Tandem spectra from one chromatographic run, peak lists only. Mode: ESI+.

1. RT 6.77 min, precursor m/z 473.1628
134.964 / 30, 175.010 / 39, 196.991 / 35, 206.047 / 35, 237.155 / 31
244.048 / 35, 257.107 / 31, 261.117 / 32, 286.110 / 31, 312.682 / 30
318.870 / 36, 365.324 / 33, 373.100 / 56, 375.090 / 81, 389.942 / 33
391.244 / 133, 392.244 / 61, 397.686 / 38, 403.141 / 39, 428.846 / 36
471.172 / 959, 473.168 / 1000

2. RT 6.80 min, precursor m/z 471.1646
237.137 / 53, 250.948 / 67, 252.172 / 54, 259.164 / 104, 277.137 / 51
282.901 / 71, 294.187 / 57, 308.683 / 53, 339.714 / 61, 351.705 / 54
359.222 / 92, 360.224 / 63, 373.106 / 96, 376.924 / 54, 391.244 / 132
392.246 / 53, 409.254 / 52, 411.895 / 56, 413.010 / 59, 439.047 / 58
439.143 / 53, 471.170 / 1000

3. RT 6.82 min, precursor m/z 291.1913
69.071 / 449, 103.106 / 394, 123.118 / 370, 125.097 / 386, 126.128 / 488
135.114 / 386, 138.056 / 417, 140.107 / 598, 144.109 / 449, 160.133 / 1000
161.083 / 401, 161.129 / 409, 189.164 / 386, 195.133 / 394, 198.110 / 401
209.127 / 433, 221.936 / 394, 223.132 / 480, 237.168 / 394, 248.235 / 496
254.110 / 378, 262.086 / 472

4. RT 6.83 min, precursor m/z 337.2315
125.096 / 41, 133.103 / 25, 143.086 / 33, 145.099 / 32, 155.103 / 42
161.094 / 37, 171.102 / 25, 188.150 / 28, 199.130 / 65, 217.146 / 46
223.132 / 91, 224.135 / 26, 245.192 / 39, 251.164 / 46, 273.183 / 84
283.201 / 26, 289.178 / 30, 291.195 / 1000, 292.198 / 226, 293.198 / 70
319.225 / 129, 320.227 / 24

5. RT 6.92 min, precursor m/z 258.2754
109.105 / 61, 126.030 / 62, 138.136 / 67, 147.046 / 61, 149.135 / 82
151.123 / 74, 165.017 / 63, 178.990 / 103, 179.963 / 146, 181.016 / 60
193.092 / 78, 200.093 / 65, 206.122 / 86, 207.178 / 63, 209.107 / 62
217.949 / 79, 222.105 / 81, 236.088 / 79, 240.092 / 66, 256.141 / 65
256.261 / 102, 258.279 / 1000

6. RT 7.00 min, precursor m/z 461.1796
129.983 / 62, 148.022 / 59, 156.139 / 60, 219.084 / 57, 235.013 / 53
276.165 / 59, 282.915 / 53, 287.017 / 54, 323.149 / 74, 354.311 / 53
356.118 / 1000, 356.303 / 51, 357.121 / 432, 358.114 / 182, 363.244 / 54
370.945 / 59, 391.237 / 110, 441.127 / 54, 443.181 / 54, 459.166 / 118
459.287 / 59, 461.182 / 86

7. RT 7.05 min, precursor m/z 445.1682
104.060 / 22, 249.147 / 179, 250.150 / 55, 263.165 / 39, 279.099 / 32
323.124 / 23, 340.145 / 36, 345.239 / 66, 346.245 / 41, 349.177 / 46
361.239 / 32, 363.126 / 24, 363.250 / 1000, 364.255 / 286, 365.259 / 61
380.049 / 22, 391.969 / 23, 433.715 / 24, 442.185 / 22, 443.175 / 414
443.330 / 63, 445.175 / 489

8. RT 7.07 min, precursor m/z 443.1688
119.084 / 35, 223.117 / 33, 249.146 / 201, 263.160 / 36, 277.132 / 36
288.923 / 36, 315.970 / 34, 345.246 / 56, 359.215 / 48, 361.236 / 106
361.278 / 39, 362.857 / 35, 363.251 / 1000, 363.954 / 41, 364.251 / 244
364.341 / 42, 364.869 / 37, 366.265 / 55, 421.205 / 46, 423.166 / 39
441.283 / 34, 443.175 / 400

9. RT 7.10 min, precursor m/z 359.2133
135.054 / 789, 138.965 / 769, 143.046 / 942, 149.024 / 923, 206.972 / 769
214.916 / 923, 277.148 / 1000, 280.198 / 750, 282.912 / 692, 284.330 / 789
288.920 / 673, 292.202 / 808, 339.340 / 846, 357.145 / 731

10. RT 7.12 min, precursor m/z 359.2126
128.989 / 55, 134.039 / 55, 140.110 / 57, 145.100 / 66, 149.024 / 76
153.091 / 76, 171.123 / 66, 193.156 / 70, 194.117 / 55, 204.998 / 84
220.940 / 81, 256.269 / 66, 275.164 / 64, 278.133 / 57, 279.192 / 82
284.323 / 58, 288.925 / 57, 339.234 / 66, 342.290 / 76, 357.160 / 58
357.242 / 139, 359.217 / 1000

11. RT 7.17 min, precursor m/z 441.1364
197.979 / 56, 201.141 / 63, 211.036 / 59, 247.768 / 59, 272.989 / 75
278.727 / 72, 291.159 / 61, 302.107 / 59, 313.168 / 75, 321.002 / 64
358.179 / 61, 359.217 / 296, 360.218 / 99, 361.160 / 59, 361.229 / 207
361.329 / 63, 363.248 / 161, 370.225 / 76, 415.095 / 99, 438.501 / 61
439.146 / 1000, 439.263 / 58

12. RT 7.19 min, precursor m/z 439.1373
135.080 / 75, 171.115 / 80, 198.024 / 84, 229.123 / 82, 288.926 / 119
291.168 / 84, 302.187 / 84, 339.186 / 79, 343.084 / 165, 354.933 / 84
359.217 / 159, 360.915 / 103, 361.238 / 80, 385.667 / 92, 390.123 / 86
397.143 / 84, 409.383 / 77, 416.179 / 94, 437.132 / 77, 437.245 / 483
437.415 / 94, 439.142 / 1000

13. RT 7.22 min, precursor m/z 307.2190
121.101 / 39, 133.103 / 54, 135.117 / 76, 140.145 / 34, 158.102 / 37
162.131 / 36, 178.165 / 36, 209.046 / 48, 212.970 / 46, 220.950 / 43
222.930 / 36, 230.894 / 36, 265.178 / 32, 272.878 / 33, 275.207 / 34
276.760 / 33, 286.137 / 40, 301.074 / 43, 305.163 / 121, 305.209 / 191
305.247 / 56, 307.222 / 1000

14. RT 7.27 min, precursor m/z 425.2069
136.113 / 411, 224.147 / 422, 231.139 / 489, 251.162 / 444, 273.184 / 411
288.921 / 467, 291.189 / 411, 303.181 / 1000, 307.723 / 411, 339.248 / 467
345.182 / 422, 346.241 / 411, 363.191 / 411, 365.199 / 555, 371.145 / 478
373.164 / 489, 384.208 / 455, 388.243 / 411, 395.653 / 444, 412.720 / 511
423.223 / 700, 423.420 / 433

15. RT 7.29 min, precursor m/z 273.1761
95.102 / 30, 107.979 / 29, 124.121 / 63, 128.950 / 26, 129.057 / 39
137.131 / 27, 152.115 / 26, 176.102 / 28, 180.147 / 27, 193.165 / 29
193.197 / 58, 194.198 / 104, 195.197 / 35, 209.222 / 24, 224.851 / 28
229.213 / 39, 230.220 / 129, 248.233 / 29, 255.247 / 26, 270.317 / 30
271.162 / 28, 273.180 / 1000

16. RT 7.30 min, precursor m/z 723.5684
267.161 / 820, 268.166 / 152, 269.167 / 131, 273.180 / 322, 274.175 / 120
285.175 / 697, 303.183 / 624, 304.190 / 109, 321.203 / 139, 409.155 / 152
471.170 / 139, 472.118 / 115, 473.172 / 183, 495.372 / 1000, 496.371 / 457
513.381 / 695, 514.380 / 158, 532.398 / 109, 536.400 / 117, 585.338 / 109
653.331 / 270, 654.333 / 155

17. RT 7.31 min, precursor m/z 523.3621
193.196 / 20, 211.207 / 30, 213.164 / 20, 226.947 / 21, 243.272 / 22
251.185 / 52, 252.195 / 23, 271.961 / 25, 273.180 / 1000, 274.183 / 194
275.184 / 28, 321.177 / 21, 331.186 / 21, 349.142 / 22, 416.183 / 20
458.135 / 22, 481.376 / 32, 482.103 / 23, 485.344 / 31

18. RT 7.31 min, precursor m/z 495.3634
123.122 / 96, 229.216 / 180, 248.191 / 101, 267.165 / 795, 268.167 / 289
275.197 / 97, 285.172 / 1000, 286.182 / 190, 303.183 / 614, 304.188 / 133
321.191 / 180, 362.293 / 360, 362.798 / 167, 371.300 / 718, 371.800 / 312
380.302 / 343, 380.810 / 195, 383.311 / 86, 389.817 / 88, 425.213 / 416
476.407 / 86, 493.254 / 109

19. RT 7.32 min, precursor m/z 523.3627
273.180 / 1000, 274.184 / 160, 275.185 / 31, 291.189 / 22, 313.164 / 22
523.370 / 774

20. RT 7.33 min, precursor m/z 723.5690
267.163 / 1000, 268.163 / 207, 273.180 / 748, 274.186 / 124, 285.174 / 771
286.175 / 174, 303.184 / 495, 399.188 / 149, 404.146 / 135, 471.171 / 170
473.170 / 158, 495.371 / 753, 496.377 / 349, 513.382 / 724, 514.385 / 129
531.392 / 156, 586.347 / 170, 591.346 / 229, 653.329 / 403, 654.331 / 179
721.310 / 115, 723.577 / 174

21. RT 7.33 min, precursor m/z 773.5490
273.180 / 1000, 274.072 / 21, 274.183 / 199, 275.186 / 32, 291.184 / 21
523.365 / 50, 773.560 / 412

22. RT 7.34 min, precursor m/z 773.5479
242.029 / 37, 273.126 / 40, 273.147 / 42, 273.180 / 1000, 274.181 / 194
275.147 / 34, 389.221 / 34, 403.254 / 34, 432.779 / 40, 455.244 / 47
504.271 / 38, 523.236 / 34, 523.286 / 34, 523.370 / 180, 523.856 / 40
543.303 / 33, 546.415 / 40, 547.081 / 36, 638.354 / 34, 711.249 / 34
754.574 / 38, 771.459 / 45

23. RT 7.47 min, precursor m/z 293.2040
137.100 / 58, 142.119 / 54, 158.967 / 55, 160.133 / 131, 170.006 / 67
210.107 / 55, 214.010 / 69, 216.105 / 75, 220.090 / 72, 226.031 / 68
226.950 / 150, 232.931 / 55, 251.198 / 105, 252.167 / 58, 253.081 / 63
260.713 / 72, 273.218 / 93, 277.085 / 69, 277.231 / 68, 291.154 / 59
291.197 / 84, 293.208 / 1000

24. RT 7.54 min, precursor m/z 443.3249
226.954 / 579, 239.926 / 513, 262.103 / 737, 267.163 / 710, 288.936 / 539
305.205 / 592, 315.886 / 592, 325.910 / 697, 340.144 / 1000, 345.255 / 605
345.302 / 579, 346.234 / 513, 359.213 / 671, 362.025 / 684, 363.017 / 632
363.241 / 474, 364.249 / 619, 395.873 / 539, 421.164 / 566, 435.143 / 553
441.250 / 553, 441.304 / 763

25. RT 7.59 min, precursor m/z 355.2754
137.061 / 242, 169.029 / 248, 177.126 / 397, 177.150 / 299, 198.170 / 263
228.197 / 263, 234.833 / 289, 267.159 / 428, 268.162 / 361, 273.172 / 387
277.182 / 237, 279.233 / 248, 285.174 / 1000, 303.184 / 681, 310.358 / 314
313.197 / 253, 314.004 / 258, 334.945 / 278, 339.337 / 242, 347.190 / 299
353.200 / 284, 353.241 / 248

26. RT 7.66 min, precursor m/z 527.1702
131.088 / 39, 135.085 / 40, 217.157 / 39, 237.010 / 44, 273.182 / 99
274.186 / 75, 277.195 / 41, 295.200 / 37, 297.165 / 40, 298.137 / 42
311.151 / 40, 362.237 / 51, 396.811 / 36, 495.371 / 51, 496.390 / 36
507.956 / 44, 509.406 / 44, 523.372 / 57, 524.364 / 85, 524.845 / 38
525.181 / 1000, 525.289 / 76

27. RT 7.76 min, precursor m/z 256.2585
101.005 / 818, 102.091 / 712, 128.071 / 727, 129.093 / 667, 130.119 / 727
146.068 / 742, 158.964 / 651, 159.077 / 667, 175.984 / 712, 181.003 / 712
181.195 / 773, 186.185 / 637, 190.167 / 637, 191.179 / 651, 194.073 / 773
197.020 / 1000, 201.049 / 651, 201.114 / 651, 207.178 / 667, 231.903 / 712
240.271 / 651, 243.263 / 651

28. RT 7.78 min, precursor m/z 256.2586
45.027 / 726, 84.994 / 741, 107.086 / 935, 113.065 / 903, 122.058 / 790
125.095 / 710, 129.890 / 758, 133.094 / 710, 146.995 / 741, 147.121 / 1000
150.859 / 919, 151.121 / 823, 162.010 / 806, 192.105 / 806, 195.184 / 741
195.912 / 790, 197.029 / 726, 207.178 / 758, 210.133 / 710, 218.090 / 919
241.163 / 758, 254.247 / 726

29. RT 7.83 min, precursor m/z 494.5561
137.130 / 546, 140.148 / 637, 226.950 / 1000, 241.157 / 598, 277.138 / 546
288.922 / 779, 307.263 / 675, 337.192 / 559, 356.907 / 559, 359.266 / 559
372.976 / 598, 390.856 / 559, 392.250 / 675, 413.270 / 649, 424.888 / 689
427.131 / 519, 439.095 / 598, 450.468 / 507, 453.514 / 572, 455.512 / 546
483.343 / 507, 492.302 / 714

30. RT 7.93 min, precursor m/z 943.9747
133.984 / 733, 203.105 / 714, 223.133 / 661, 226.952 / 1000, 273.177 / 714
288.923 / 786, 295.148 / 804, 334.224 / 750, 347.253 / 661, 352.901 / 714
356.841 / 679, 385.168 / 661, 518.092 / 714, 542.358 / 733, 603.215 / 696
604.037 / 714, 666.825 / 714, 695.371 / 893, 850.618 / 822, 913.093 / 768
916.879 / 768, 942.263 / 696

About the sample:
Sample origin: Cyanobacteria
Mass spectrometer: maXis
Preparation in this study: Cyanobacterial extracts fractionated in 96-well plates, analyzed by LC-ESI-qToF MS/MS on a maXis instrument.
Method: LC-ESI-qToF MS/MS, maXis
Study: Cyanobacteria
MassIVE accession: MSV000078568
